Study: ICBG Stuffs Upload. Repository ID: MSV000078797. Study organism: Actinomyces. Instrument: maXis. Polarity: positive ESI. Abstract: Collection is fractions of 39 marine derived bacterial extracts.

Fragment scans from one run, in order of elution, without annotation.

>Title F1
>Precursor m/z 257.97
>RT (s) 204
m/z | Intensität
---: | ---:
236.94 | 1.00
236.89 | 0.50
216.93 | 0.75
214.95 | 0.58
212.92 | 0.49
203.91 | 0.66
201.92 | 0.68
200.93 | 0.64
198.00 | 0.47
191.99 | 0.54
179.99 | 0.49
169.91 | 0.46
82.99 | 0.54
60.21 | 0.57

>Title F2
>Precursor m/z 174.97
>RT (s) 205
m/z | Intensität
---: | ---:
174.97 | 0.63
156.96 | 0.74
146.49 | 0.24
143.98 | 0.24
143.48 | 0.31
140.96 | 0.24
139.95 | 0.24
138.95 | 1.00
134.48 | 0.28
133.98 | 0.22
124.98 | 0.29
120.95 | 0.24
118.94 | 0.28
115.97 | 0.24

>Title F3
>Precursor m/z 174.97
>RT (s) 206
m/z | Intensität
---: | ---:
174.97 | 0.42
174.63 | 0.28
156.96 | 1.00
142.99 | 0.24
140.96 | 0.29
138.95 | 0.94
134.06 | 0.23
133.98 | 0.33
120.95 | 0.27
120.95 | 0.24
116.93 | 0.26
106.99 | 0.26
106.96 | 0.23
103.47 | 0.28

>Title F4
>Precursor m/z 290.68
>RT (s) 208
m/z | Intensität
---: | ---:
280.03 | 0.58
262.91 | 0.65
240.11 | 0.35
239.95 | 0.48
235.12 | 0.45
234.96 | 1.00
221.11 | 0.39
208.92 | 0.55
182.93 | 0.37
130.97 | 0.51
110.08 | 0.38
100.06 | 0.69
61.46 | 0.65
55.78 | 0.38

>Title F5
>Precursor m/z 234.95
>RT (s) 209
m/z | Intensität
---: | ---:
234.95 | 0.32
216.94 | 0.24
214.46 | 0.22
212.94 | 0.23
208.93 | 0.24
200.93 | 0.25
198.93 | 1.00
195.93 | 0.26
180.95 | 0.25
180.93 | 0.29
178.93 | 0.24
157.98 | 0.25
149.26 | 0.23
131.02 | 0.29

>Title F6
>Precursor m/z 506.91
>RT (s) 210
m/z | Intensität
---: | ---:
485.25 | 0.58
361.18 | 0.39
358.80 | 0.42
249.20 | 0.36
249.10 | 0.42
244.12 | 0.37
242.12 | 0.36
228.09 | 0.37
226.15 | 0.35
191.61 | 0.42
171.08 | 1.00
145.09 | 0.38
143.08 | 0.39
110.07 | 0.35

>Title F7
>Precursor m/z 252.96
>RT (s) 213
m/z | Intensität
---: | ---:
248.95 | 0.25
234.95 | 1.00
216.94 | 0.41
215.77 | 0.24
213.92 | 0.25
208.43 | 0.22
200.92 | 0.32
198.93 | 0.44
191.94 | 0.20
176.89 | 0.21
168.93 | 0.21
163.97 | 0.24
150.98 | 0.28
123.58 | 0.21

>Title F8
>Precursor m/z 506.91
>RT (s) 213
m/z | Intensität
---: | ---:
298.17 | 0.36
272.12 | 0.41
255.12 | 0.36
254.12 | 0.36
244.13 | 0.45
227.13 | 0.36
199.14 | 0.34
195.09 | 0.40
171.08 | 0.92
156.08 | 0.74
145.10 | 0.88
143.12 | 0.44
143.08 | 1.00
110.07 | 0.58

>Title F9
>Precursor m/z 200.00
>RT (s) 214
m/z | Intensität
---: | ---:
194.99 | 0.43
176.98 | 1.00
174.97 | 0.73
159.97 | 0.37
158.97 | 0.70
157.97 | 0.46
157.87 | 0.33
156.96 | 0.56
140.96 | 0.35
138.96 | 0.90
123.01 | 0.38
115.98 | 0.40
84.66 | 0.35
57.11 | 0.33

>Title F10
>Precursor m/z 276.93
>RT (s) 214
m/z | Intensität
---: | ---:
254.94 | 0.25
234.95 | 0.37
216.93 | 0.30
212.92 | 0.29
199.93 | 0.27
199.56 | 0.26
198.93 | 1.00
178.93 | 0.25
176.91 | 0.26
159.96 | 0.30
134.94 | 0.29
128.11 | 0.24
94.46 | 0.25
73.07 | 0.24

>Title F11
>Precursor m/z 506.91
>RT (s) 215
m/z | Intensität
---: | ---:
305.65 | 0.25
272.12 | 0.49
254.11 | 0.45
228.13 | 0.21
228.10 | 0.20
213.10 | 0.48
185.09 | 0.23
171.08 | 1.00
167.08 | 0.20
156.08 | 0.64
145.10 | 0.28
143.12 | 0.61
143.08 | 0.77
110.07 | 0.31

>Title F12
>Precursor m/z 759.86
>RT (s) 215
m/z | Intensität
---: | ---:
699.68 | 0.38
594.29 | 1.00
585.27 | 0.56
562.29 | 0.43
513.26 | 0.55
438.24 | 0.48
287.15 | 0.37
270.14 | 0.43
228.09 | 0.38
213.10 | 0.53
209.65 | 0.38
186.62 | 0.43
171.07 | 0.68
165.08 | 0.45

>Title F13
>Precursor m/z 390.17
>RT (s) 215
m/z | Intensität
---: | ---:
377.20 | 0.36
349.63 | 0.35
327.88 | 0.37
272.90 | 0.33
254.17 | 0.33
235.36 | 0.33
224.91 | 0.34
197.21 | 0.34
183.06 | 0.34
157.06 | 0.34
115.05 | 0.34
110.07 | 1.00
107.07 | 0.34
50.84 | 0.33

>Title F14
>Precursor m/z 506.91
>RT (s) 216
m/z | Intensität
---: | ---:
322.14 | 0.30
272.12 | 0.41
254.11 | 0.74
226.12 | 0.27
213.10 | 0.27
179.09 | 0.27
171.08 | 1.00
165.07 | 0.31
156.08 | 0.83
145.10 | 0.41
143.12 | 0.94
143.08 | 0.71
141.07 | 0.29
110.07 | 0.80

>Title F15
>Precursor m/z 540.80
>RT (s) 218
m/z | Intensität
---: | ---:
469.23 | 0.42
443.25 | 0.42
442.23 | 0.43
425.22 | 0.58
409.16 | 0.40
363.20 | 0.40
347.18 | 0.43
215.11 | 0.41
212.14 | 0.42
171.07 | 0.67
157.09 | 1.00
143.08 | 0.49
129.10 | 0.81
61.09 | 0.47

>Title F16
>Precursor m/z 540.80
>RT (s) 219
m/z | Intensität
---: | ---:
442.24 | 0.60
425.22 | 0.35
312.18 | 0.22
285.16 | 0.35
265.10 | 0.24
255.14 | 0.48
210.12 | 0.24
171.11 | 0.26
171.08 | 0.36
157.10 | 0.35
155.12 | 0.33
143.08 | 0.54
129.10 | 1.00
129.07 | 0.25

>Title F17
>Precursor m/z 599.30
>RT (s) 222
m/z | Intensität
---: | ---:
415.23 | 0.72
414.24 | 1.00
396.06 | 0.49
381.20 | 0.53
301.19 | 0.50
254.14 | 0.45
244.16 | 0.58
242.12 | 0.60
213.09 | 0.63
171.07 | 0.58
143.08 | 0.56
121.83 | 0.51
120.08 | 0.56
92.04 | 0.45

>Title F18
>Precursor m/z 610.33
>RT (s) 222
m/z | Intensität
---: | ---:
579.01 | 0.94
578.74 | 0.67
534.18 | 0.80
530.19 | 0.73
469.75 | 0.68
411.71 | 0.72
335.86 | 0.68
247.11 | 0.73
196.09 | 0.69
172.09 | 0.70
171.07 | 1.00
147.07 | 0.69
143.12 | 0.79
76.46 | 0.65

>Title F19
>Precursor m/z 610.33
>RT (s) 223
m/z | Intensität
---: | ---:
525.77 | 0.51
525.28 | 0.49
499.26 | 0.67
440.23 | 0.64
397.19 | 0.47
353.21 | 1.00
268.16 | 0.51
268.12 | 0.47
183.15 | 0.48
171.08 | 0.92
155.08 | 0.49
143.12 | 0.54
143.08 | 0.52
114.10 | 0.47

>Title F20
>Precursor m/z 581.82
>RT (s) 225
m/z | Intensität
---: | ---:
555.28 | 0.47
425.22 | 0.30
382.21 | 0.24
353.22 | 0.25
255.14 | 0.33
240.17 | 0.31
183.15 | 0.47
172.08 | 0.26
171.12 | 0.25
171.08 | 0.82
155.08 | 0.28
143.12 | 0.74
143.08 | 1.00
127.08 | 0.56

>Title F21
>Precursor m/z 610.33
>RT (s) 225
m/z | Intensität
---: | ---:
499.26 | 0.63
442.22 | 0.42
440.25 | 0.50
386.20 | 0.44
382.22 | 0.40
353.21 | 0.37
268.17 | 0.36
268.13 | 0.51
242.13 | 0.39
183.15 | 1.00
171.08 | 0.88
143.12 | 0.52
143.08 | 0.94
127.08 | 0.98

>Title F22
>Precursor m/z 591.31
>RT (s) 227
m/z | Intensität
---: | ---:
415.23 | 0.55
414.24 | 0.77
373.19 | 0.36
301.19 | 0.39
290.15 | 0.41
269.13 | 0.37
244.17 | 0.39
175.12 | 0.56
171.07 | 1.00
159.14 | 0.44
143.08 | 0.70
129.10 | 0.51
120.08 | 0.47
115.09 | 0.61

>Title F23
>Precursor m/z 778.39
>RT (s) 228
m/z | Intensität
---: | ---:
613.31 | 0.54
612.32 | 1.00
577.29 | 0.32
555.29 | 0.32
472.77 | 0.31
433.23 | 0.31
381.20 | 0.29
353.22 | 0.56
242.11 | 0.32
183.15 | 0.52
172.09 | 0.31
171.08 | 0.42
169.09 | 0.44
155.08 | 0.32

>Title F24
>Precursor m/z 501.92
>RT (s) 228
m/z | Intensität
---: | ---:
361.15 | 0.40
355.21 | 0.39
287.14 | 0.39
254.12 | 0.50
230.11 | 0.45
213.10 | 0.67
184.11 | 0.48
171.08 | 1.00
156.08 | 0.81
143.12 | 0.68
143.08 | 0.94
110.07 | 0.49
106.05 | 0.38
105.11 | 0.40

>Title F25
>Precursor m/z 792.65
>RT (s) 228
m/z | Intensität
---: | ---:
748.40 | 0.37
669.34 | 0.74
613.31 | 0.46
548.66 | 0.45
525.77 | 0.43
525.27 | 1.00
441.24 | 0.49
329.19 | 0.37
306.65 | 0.49
299.17 | 0.58
285.15 | 0.42
242.12 | 0.76
238.11 | 0.36
78.39 | 0.46

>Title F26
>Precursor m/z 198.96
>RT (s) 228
m/z | Intensität
---: | ---:
179.06 | 0.24
177.98 | 0.26
177.00 | 0.26
174.97 | 0.69
170.98 | 0.25
162.89 | 0.27
158.97 | 0.32
156.96 | 1.00
138.96 | 0.35
138.95 | 0.30
134.94 | 0.37
122.95 | 0.33
114.10 | 0.23
45.63 | 0.25

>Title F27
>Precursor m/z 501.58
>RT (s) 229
m/z | Intensität
---: | ---:
446.20 | 0.22
355.19 | 0.21
354.18 | 0.26
339.18 | 0.27
272.12 | 0.34
213.10 | 0.45
184.11 | 0.31
173.09 | 0.29
171.08 | 0.60
156.08 | 0.68
145.10 | 0.43
143.12 | 0.72
143.08 | 1.00
110.07 | 0.58

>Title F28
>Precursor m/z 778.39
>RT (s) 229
m/z | Intensität
---: | ---:
725.40 | 0.33
612.31 | 1.00
556.28 | 0.42
497.26 | 0.37
496.76 | 0.54
442.24 | 0.52
412.23 | 0.32
381.22 | 0.51
353.22 | 0.40
299.17 | 0.40
183.15 | 0.37
171.08 | 0.34
155.08 | 0.34
143.08 | 0.32

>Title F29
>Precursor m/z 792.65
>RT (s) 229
m/z | Intensität
---: | ---:
669.33 | 1.00
625.30 | 0.52
613.32 | 0.90
612.30 | 0.49
595.30 | 0.52
525.28 | 0.99
499.26 | 0.57
470.25 | 0.47
440.24 | 0.61
381.21 | 0.58
353.22 | 0.52
306.66 | 0.54
269.15 | 0.49
188.10 | 0.49

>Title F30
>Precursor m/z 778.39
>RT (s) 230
m/z | Intensität
---: | ---:
725.40 | 0.53
613.31 | 0.58
612.31 | 0.67
556.29 | 0.48
496.76 | 0.57
411.73 | 0.57
285.15 | 0.45
268.13 | 0.46
212.14 | 0.47
183.15 | 1.00
171.08 | 0.47
155.08 | 0.58
143.08 | 0.78
129.10 | 0.66

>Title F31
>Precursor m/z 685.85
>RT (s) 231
m/z | Intensität
---: | ---:
612.31 | 0.52
611.35 | 0.54
583.81 | 0.52
575.29 | 0.48
559.60 | 0.49
502.21 | 0.48
268.13 | 0.65
226.15 | 0.55
183.14 | 0.58
177.10 | 0.91
171.08 | 0.58
155.08 | 0.83
143.08 | 1.00
68.40 | 0.48

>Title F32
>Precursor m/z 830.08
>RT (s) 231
m/z | Intensität
---: | ---:
814.36 | 0.36
788.91 | 0.39
771.24 | 0.41
760.49 | 0.39
742.00 | 0.39
626.29 | 0.37
620.29 | 0.46
596.30 | 0.38
455.19 | 0.46
325.15 | 0.46
240.14 | 0.36
155.08 | 0.62
129.10 | 1.00
127.09 | 0.52

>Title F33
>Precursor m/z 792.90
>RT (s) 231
m/z | Intensität
---: | ---:
777.39 | 0.48
669.33 | 0.80
612.31 | 0.83
525.76 | 0.54
525.27 | 0.97
497.30 | 0.53
444.87 | 0.47
382.20 | 0.56
267.13 | 0.56
244.13 | 0.62
224.11 | 0.58
183.15 | 1.00
171.07 | 0.65
143.08 | 0.90

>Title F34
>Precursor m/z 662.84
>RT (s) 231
m/z | Intensität
---: | ---:
570.28 | 0.70
556.65 | 0.45
548.78 | 0.48
526.80 | 0.45
484.73 | 0.70
408.29 | 0.44
371.69 | 0.46
312.16 | 0.75
258.15 | 0.84
248.08 | 0.47
183.11 | 0.50
171.08 | 1.00
143.12 | 0.72
120.08 | 0.46

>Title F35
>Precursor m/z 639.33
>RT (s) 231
m/z | Intensität
---: | ---:
613.31 | 0.63
612.32 | 0.88
525.77 | 0.55
499.25 | 0.55
496.77 | 0.85
369.19 | 0.93
341.15 | 0.66
299.16 | 0.58
281.12 | 0.55
226.11 | 0.71
171.07 | 1.00
155.08 | 0.68
143.08 | 0.64
114.07 | 0.55

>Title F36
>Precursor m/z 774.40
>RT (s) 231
m/z | Intensität
---: | ---:
612.32 | 1.00
588.27 | 0.45
544.26 | 0.47
496.77 | 0.63
411.72 | 0.82
389.22 | 0.42
353.22 | 0.70
286.14 | 0.74
268.14 | 0.44
248.10 | 0.49
195.09 | 0.64
183.15 | 0.70
171.07 | 0.61
127.09 | 0.53

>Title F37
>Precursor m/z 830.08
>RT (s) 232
m/z | Intensität
---: | ---:
695.37 | 0.28
612.30 | 0.37
496.76 | 0.28
312.17 | 0.25
299.17 | 0.23
286.13 | 0.24
268.13 | 0.27
258.11 | 0.28
255.14 | 0.24
211.11 | 0.24
171.07 | 0.36
155.08 | 1.00
129.10 | 0.29
127.09 | 0.82

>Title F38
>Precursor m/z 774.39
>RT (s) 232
m/z | Intensität
---: | ---:
612.30 | 1.00
556.28 | 0.51
555.29 | 0.67
509.76 | 0.39
497.27 | 0.74
426.19 | 0.38
412.22 | 0.47
411.71 | 0.55
353.22 | 0.41
285.16 | 0.39
268.13 | 0.45
183.15 | 0.54
171.08 | 0.48
155.08 | 0.44

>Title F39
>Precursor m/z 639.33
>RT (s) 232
m/z | Intensität
---: | ---:
613.33 | 0.45
612.32 | 0.67
540.85 | 0.38
529.72 | 0.49
425.21 | 0.47
391.83 | 0.39
361.11 | 0.43
306.66 | 0.39
255.14 | 0.49
214.12 | 0.47
183.14 | 0.49
182.09 | 0.39
143.12 | 0.44
143.08 | 1.00

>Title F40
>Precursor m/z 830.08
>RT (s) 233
m/z | Intensität
---: | ---:
612.32 | 0.36
496.77 | 0.54
442.25 | 0.32
341.14 | 0.32
285.14 | 0.39
258.11 | 0.76
255.14 | 0.43
230.12 | 0.51
183.15 | 0.68
171.07 | 0.45
145.06 | 0.32
143.08 | 0.35
129.10 | 0.44
127.09 | 1.00

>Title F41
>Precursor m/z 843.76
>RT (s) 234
m/z | Intensität
---: | ---:
800.04 | 0.30
670.34 | 0.28
669.34 | 0.29
667.35 | 0.30
525.27 | 0.48
442.26 | 0.29
383.16 | 0.31
363.21 | 0.32
355.16 | 0.28
270.14 | 0.32
244.13 | 0.31
240.10 | 0.50
155.08 | 0.45
127.08 | 1.00

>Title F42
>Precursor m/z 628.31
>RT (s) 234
m/z | Intensität
---: | ---:
612.29 | 0.49
542.73 | 0.45
535.44 | 0.42
488.76 | 0.54
394.23 | 0.43
310.64 | 0.43
304.60 | 0.47
258.11 | 0.52
197.13 | 0.43
171.08 | 1.00
143.08 | 0.74
129.11 | 0.64
127.09 | 0.66
59.10 | 0.41

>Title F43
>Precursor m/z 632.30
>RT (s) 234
m/z | Intensität
---: | ---:
623.36 | 0.39
612.32 | 0.68
596.48 | 0.45
562.77 | 0.51
502.82 | 0.42
382.22 | 0.61
375.64 | 0.43
367.79 | 0.40
284.14 | 0.41
184.15 | 0.42
171.07 | 0.55
130.10 | 0.51
127.08 | 1.00
91.52 | 0.38

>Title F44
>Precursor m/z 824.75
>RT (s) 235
m/z | Intensität
---: | ---:
706.36 | 0.68
695.30 | 0.44
612.32 | 0.66
584.81 | 0.43
540.25 | 0.60
495.25 | 0.47
483.24 | 0.66
390.75 | 0.43
361.14 | 0.37
327.16 | 0.42
283.17 | 0.41
212.13 | 0.50
171.08 | 1.00
127.09 | 0.41

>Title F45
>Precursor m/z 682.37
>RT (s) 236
m/z | Intensität
---: | ---:
624.25 | 0.16
530.34 | 0.16
521.24 | 0.18
468.24 | 0.18
442.24 | 0.18
325.15 | 0.29
285.17 | 0.16
270.14 | 0.38
250.12 | 0.19
188.10 | 0.20
171.07 | 1.00
153.55 | 0.18
143.12 | 0.21
129.10 | 0.20

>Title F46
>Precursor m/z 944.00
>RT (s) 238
m/z | Intensität
---: | ---:
943.99 | 0.47
759.36 | 0.26
714.24 | 0.26
555.24 | 0.28
488.24 | 0.36
472.24 | 0.47
367.21 | 0.39
284.16 | 0.28
254.12 | 0.42
244.12 | 0.45
189.09 | 0.36
188.11 | 0.29
171.08 | 1.00
143.08 | 0.38

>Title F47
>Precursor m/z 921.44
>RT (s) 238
m/z | Intensität
---: | ---:
820.40 | 0.35
819.92 | 0.40
819.40 | 0.37
814.40 | 0.36
789.99 | 1.00
678.32 | 0.56
678.01 | 0.57
677.97 | 0.46
677.81 | 0.62
488.24 | 0.49
388.18 | 0.34
284.16 | 0.58
256.17 | 0.35
171.08 | 0.59

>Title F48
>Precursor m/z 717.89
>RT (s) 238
m/z | Intensität
---: | ---:
598.31 | 0.24
446.75 | 0.26
425.22 | 0.29
408.21 | 0.30
341.19 | 0.26
271.15 | 0.24
270.14 | 0.31
256.17 | 0.34
242.15 | 0.26
242.12 | 0.21
188.11 | 0.28
186.09 | 0.28
171.08 | 1.00
143.08 | 0.29

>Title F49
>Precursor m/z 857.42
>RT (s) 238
m/z | Intensität
---: | ---:
846.90 | 0.48
755.36 | 0.61
614.75 | 0.49
580.25 | 0.48
347.18 | 0.48
318.66 | 0.47
284.16 | 0.52
274.13 | 0.60
254.11 | 0.60
226.11 | 0.45
198.09 | 0.45
188.10 | 0.48
171.07 | 1.00
64.58 | 0.45

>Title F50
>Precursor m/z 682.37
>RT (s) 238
m/z | Intensität
---: | ---:
523.30 | 0.52
511.73 | 0.60
491.66 | 0.52
481.77 | 0.52
353.33 | 0.51
299.17 | 0.48
272.13 | 0.69
256.17 | 0.67
199.14 | 0.48
193.10 | 0.48
171.08 | 1.00
143.12 | 0.63
143.08 | 0.50
141.10 | 0.56

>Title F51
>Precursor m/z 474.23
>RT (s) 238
m/z | Intensität
---: | ---:
415.17 | 0.45
390.54 | 0.34
381.92 | 0.33
365.85 | 0.42
333.84 | 0.34
326.13 | 0.35
297.61 | 0.34
259.06 | 0.34
189.08 | 0.93
171.08 | 0.63
143.08 | 0.39
120.08 | 1.00
118.07 | 0.36
85.66 | 0.35

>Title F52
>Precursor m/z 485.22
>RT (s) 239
m/z | Intensität
---: | ---:
477.20 | 0.23
463.22 | 0.23
445.16 | 0.23
433.66 | 0.23
425.23 | 0.35
396.20 | 0.23
337.63 | 0.23
329.19 | 0.35
272.10 | 0.25
227.17 | 0.23
225.57 | 0.23
171.24 | 0.24
143.09 | 0.24
120.08 | 1.00

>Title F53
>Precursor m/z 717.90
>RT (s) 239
m/z | Intensität
---: | ---:
597.34 | 0.26
597.30 | 0.29
426.22 | 0.32
425.24 | 0.38
425.21 | 0.75
407.20 | 0.45
382.20 | 0.27
270.15 | 0.46
255.14 | 0.88
242.15 | 0.35
188.10 | 0.30
171.08 | 1.00
155.08 | 0.26
143.08 | 0.40

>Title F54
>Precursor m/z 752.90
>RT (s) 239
m/z | Intensität
---: | ---:
669.39 | 0.40
669.33 | 0.57
595.27 | 0.42
552.28 | 0.42
525.78 | 0.70
440.24 | 0.60
410.24 | 0.48
286.14 | 0.38
258.14 | 0.43
189.08 | 0.51
171.08 | 1.00
143.12 | 0.73
143.09 | 0.54
53.56 | 0.38

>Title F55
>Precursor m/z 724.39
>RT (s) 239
m/z | Intensität
---: | ---:
612.31 | 0.75
456.26 | 0.85
428.25 | 0.73
412.23 | 0.92
410.23 | 0.90
312.17 | 0.83
286.15 | 0.97
268.13 | 0.92
211.18 | 1.00
171.11 | 0.80
171.08 | 0.92
145.06 | 0.75
143.12 | 0.85
143.08 | 0.82

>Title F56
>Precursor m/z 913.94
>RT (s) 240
m/z | Intensität
---: | ---:
811.90 | 0.43
811.40 | 0.68
798.41 | 0.70
670.33 | 0.62
669.83 | 0.74
541.23 | 0.40
460.26 | 0.42
411.23 | 0.48
283.18 | 0.43
242.11 | 0.38
234.11 | 0.53
224.10 | 0.38
186.12 | 0.38
171.08 | 1.00

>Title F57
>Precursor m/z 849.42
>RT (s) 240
m/z | Intensität
---: | ---:
833.37 | 0.55
808.02 | 0.43
747.87 | 0.74
747.37 | 0.54
745.84 | 0.41
670.34 | 0.42
283.17 | 0.63
260.12 | 0.55
256.17 | 0.43
205.10 | 0.54
177.10 | 0.54
171.07 | 1.00
155.09 | 0.58
143.08 | 0.56

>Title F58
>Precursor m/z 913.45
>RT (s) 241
m/z | Intensität
---: | ---:
811.90 | 0.83
798.41 | 0.42
727.36 | 0.43
670.31 | 0.68
669.82 | 1.00
541.22 | 0.41
460.26 | 0.69
375.17 | 0.99
284.16 | 0.64
283.17 | 0.43
188.11 | 0.73
186.12 | 0.39
171.08 | 0.89
129.10 | 0.54

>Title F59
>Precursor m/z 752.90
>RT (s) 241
m/z | Intensität
---: | ---:
715.66 | 0.51
612.34 | 0.45
525.29 | 0.48
434.73 | 0.47
353.22 | 0.53
297.16 | 0.61
270.15 | 0.54
268.13 | 0.51
260.12 | 0.45
211.18 | 0.74
211.14 | 0.56
171.08 | 1.00
145.06 | 0.94
143.12 | 0.57

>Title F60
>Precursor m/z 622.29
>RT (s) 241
m/z | Intensität
---: | ---:
600.76 | 0.34
564.26 | 0.39
519.86 | 0.36
499.62 | 0.41
448.24 | 0.37
412.12 | 0.34
274.12 | 0.34
256.17 | 0.73
228.09 | 0.59
177.11 | 0.58
171.08 | 1.00
155.09 | 0.34
120.08 | 0.67
74.73 | 0.34
